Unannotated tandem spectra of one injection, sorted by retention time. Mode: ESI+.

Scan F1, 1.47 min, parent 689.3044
172.1223, 104
280.0488, 68
318.1160, 51
319.0983, 58
337.1167, 58
371.1413, 72
407.2052, 97
408.1993, 100
425.2126, 999
426.2142, 301
490.2111, 142
521.2349, 54
539.2393, 54
557.2589, 550
558.2644, 160
653.2822, 96
671.2930, 61
689.3026, 473

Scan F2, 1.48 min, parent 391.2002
86.0670, 71
116.0442, 104
129.0774, 65
159.0680, 47
164.0858, 125
194.0975, 64
212.1097, 156
216.1044, 71
229.1371, 87
230.1221, 999
231.1249, 117
307.1538, 383
308.1534, 58
309.1684, 103
337.1643, 52
355.1776, 273
356.1808, 76
373.1886, 61

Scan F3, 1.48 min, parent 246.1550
83.0184, 134
84.0503, 50
84.9984, 999
86.0663, 101
110.0433, 51
129.0786, 43
144.0781, 51
146.0355, 42
185.0607, 44
187.0773, 53
246.1549, 52

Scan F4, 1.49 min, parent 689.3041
172.1226, 108
318.1181, 57
319.0977, 123
337.1108, 104
407.1991, 204
408.1939, 99
425.2125, 999
426.2169, 319
427.2139, 87
490.2121, 111
491.2176, 62
503.2319, 62
521.2341, 78
557.2602, 684
558.2661, 280
671.2904, 64
686.3568, 59
689.3070, 527

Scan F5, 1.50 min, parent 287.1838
96.0523, 46
110.0331, 178
116.0436, 85
124.0496, 89
142.0620, 61
144.0420, 76
156.0796, 41
166.0649, 64
168.0800, 68
170.0600, 315
171.0658, 69
183.1292, 751
184.0768, 155
184.1325, 86
211.1262, 652
212.1284, 61
228.1064, 315
287.1837, 999

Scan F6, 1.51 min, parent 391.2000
86.0663, 84
116.0444, 98
120.0537, 68
150.0691, 53
164.0846, 147
194.1001, 71
212.1100, 194
216.1039, 91
229.1385, 69
230.1219, 999
231.1251, 96
242.0856, 56
248.1338, 65
307.1533, 322
308.1585, 77
309.1694, 94
355.1769, 339
356.1770, 57

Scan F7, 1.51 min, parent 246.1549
83.0191, 91
84.9981, 999
86.0657, 193
120.0542, 59
144.0773, 103
146.0378, 45
166.0643, 52
185.0595, 69
187.0768, 81
246.1560, 83

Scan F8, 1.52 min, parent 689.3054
129.0763, 55
172.1236, 127
280.0478, 65
318.1129, 55
319.0999, 86
337.1099, 82
407.2033, 149
408.1992, 89
425.2118, 999
426.2152, 305
427.2205, 48
490.2112, 93
521.2366, 71
557.2577, 404
558.2591, 192
653.2837, 119
672.2994, 61
689.3047, 365

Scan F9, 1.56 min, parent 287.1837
96.0520, 47
110.0333, 210
116.0447, 72
124.0503, 110
126.0662, 36
142.0624, 54
144.0427, 57
166.0654, 45
168.0807, 72
170.0601, 310
171.0668, 71
183.1292, 773
184.0766, 150
184.1319, 67
211.1263, 741
212.1299, 64
228.1066, 314
287.1836, 999

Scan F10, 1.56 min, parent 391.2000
86.0663, 93
116.0432, 97
128.0819, 57
164.0849, 136
194.0991, 68
212.1106, 172
229.1387, 46
230.1217, 999
231.1264, 112
244.1153, 42
248.1356, 45
307.1530, 348
308.1571, 77
309.1711, 62
355.1762, 275
356.1790, 42
373.1883, 53

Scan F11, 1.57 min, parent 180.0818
77.0086, 51
91.0247, 149
93.0401, 101
103.0261, 559
118.0387, 52
120.0545, 999
121.0401, 95
121.0574, 82

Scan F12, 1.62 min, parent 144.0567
77.0076, 191
84.0511, 66
84.9309, 92
90.0163, 65
91.0229, 120
95.0184, 99
103.0263, 232
104.0219, 74
105.9765, 91
115.0272, 592
116.0353, 253
117.0317, 329
127.0273, 111
128.0241, 230
129.0302, 74
142.0404, 153
144.0572, 999

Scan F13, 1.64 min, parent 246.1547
84.0506, 74
84.9980, 999
86.0663, 154
144.0780, 114
187.0742, 91
246.1569, 89

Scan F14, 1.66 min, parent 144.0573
77.0080, 43
84.0131, 52
95.0215, 102
102.0179, 42
103.0276, 42
105.0169, 97
115.0274, 202
116.0328, 165
117.0433, 54
118.0387, 42
121.9923, 109
128.0235, 111
129.0348, 88
142.0408, 100
144.0570, 999

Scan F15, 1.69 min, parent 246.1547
84.0527, 54
84.9982, 999
86.0665, 155
110.0440, 49
144.0783, 59
187.0767, 103
246.1533, 76

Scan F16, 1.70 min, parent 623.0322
269.9235, 42
331.9423, 69
351.9505, 64
393.9630, 160
413.9696, 97
415.9651, 95
455.9803, 126
457.9783, 53
475.9890, 171
477.9853, 352
478.9838, 56
540.0036, 789
541.0071, 73
558.0130, 234
623.0323, 999

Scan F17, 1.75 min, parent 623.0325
289.9294, 40
290.9137, 39
331.9449, 86
333.9412, 48
351.9507, 77
353.9457, 39
373.9576, 42
393.9630, 156
413.9695, 119
415.9686, 126
455.9820, 208
457.9782, 52
475.9890, 197
477.9849, 328
540.0037, 806
541.0067, 88
558.0154, 239
623.0318, 999

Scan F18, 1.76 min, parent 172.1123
84.9289, 142
85.0304, 57
86.0670, 81
90.9477, 55
96.0531, 71
100.0842, 660
105.0386, 78
108.0314, 56
109.0352, 65
111.0241, 56
115.0280, 82
131.9805, 56
170.0411, 64
172.1123, 999

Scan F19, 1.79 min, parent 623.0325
125.9655, 43
291.9261, 43
331.9464, 87
351.9507, 59
393.9644, 160
413.9705, 122
415.9642, 91
455.9832, 140
457.9786, 48
475.9901, 133
477.9830, 303
540.0037, 769
541.0060, 66
558.0153, 257
623.0313, 999

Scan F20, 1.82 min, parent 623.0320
331.9425, 78
351.9528, 51
393.9639, 113
413.9716, 91
415.9654, 109
455.9830, 137
457.9778, 45
475.9897, 147
477.9853, 319
540.0035, 755
541.0087, 88
558.0128, 235
623.0333, 999

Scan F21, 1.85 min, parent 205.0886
67.0220, 51
81.0392, 188
84.9289, 57
93.0403, 59
95.0205, 58
95.0565, 314
123.0543, 999
124.0566, 65
131.0105, 141
133.0389, 64
146.0361, 71
151.0521, 382
159.0084, 82
160.0372, 48
176.0373, 67
178.0035, 62
186.0210, 420
187.0049, 78

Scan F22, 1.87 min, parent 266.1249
72.0482, 60
77.0084, 49
84.9985, 999
86.0028, 64
105.0050, 301
120.0552, 207
121.0582, 113
123.0176, 48
136.0386, 70
144.0785, 105
153.0809, 50
203.0372, 110
207.0440, 82
266.1246, 103

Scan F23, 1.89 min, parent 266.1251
72.0489, 52
84.9982, 999
86.0025, 75
103.0265, 63
105.0051, 340
116.0435, 64
117.0472, 44
120.0547, 255
121.0572, 93
123.0532, 72
136.0371, 85
144.0782, 83
151.0533, 46
153.0785, 51
207.0471, 161
222.0856, 54
264.1809, 42
266.1223, 98

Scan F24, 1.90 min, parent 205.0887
81.0389, 169
93.0386, 65
95.0567, 393
103.9946, 70
105.0423, 81
106.0128, 59
123.0544, 999
124.0576, 62
131.0100, 327
151.0528, 484
158.0249, 77
158.0951, 61
159.0104, 135
159.9930, 139
160.0405, 128
178.0038, 109
186.0209, 456
187.0238, 128

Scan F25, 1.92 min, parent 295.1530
86.0660, 51
91.0253, 127
119.0226, 144
136.0513, 999
137.0548, 66
162.0188, 40
185.0771, 47
209.0585, 48

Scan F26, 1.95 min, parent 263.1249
72.0482, 42
84.9981, 330
103.0269, 83
105.0059, 64
110.0443, 44
116.0444, 198
120.0549, 999
121.0570, 46
144.0775, 43

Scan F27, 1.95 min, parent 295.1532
91.0237, 145
110.0427, 45
119.0235, 214
120.0551, 44
136.0508, 999
137.0541, 76

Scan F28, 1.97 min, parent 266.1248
84.0509, 55
84.9986, 999
86.0008, 60
103.0247, 57
105.0059, 273
110.0452, 66
120.0542, 272
121.0584, 144
136.0364, 40
144.0790, 81
153.0787, 52
207.0465, 139
266.1251, 94

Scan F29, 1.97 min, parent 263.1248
70.0326, 90
84.9982, 271
103.0259, 126
105.0069, 75
116.0437, 239
120.0547, 999
121.0578, 65
207.0482, 40

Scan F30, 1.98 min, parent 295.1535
86.0662, 44
91.0253, 160
110.0437, 43
119.0236, 157
120.0552, 49
136.0513, 999
137.0538, 82
162.0187, 55

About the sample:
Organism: Collybia cookei
Mass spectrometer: impact HD
Setting: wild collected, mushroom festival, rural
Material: mushroom fruiting body tissue
Extract: methanol
Project: Mount Pisgah Mushrooms 2019 Samples
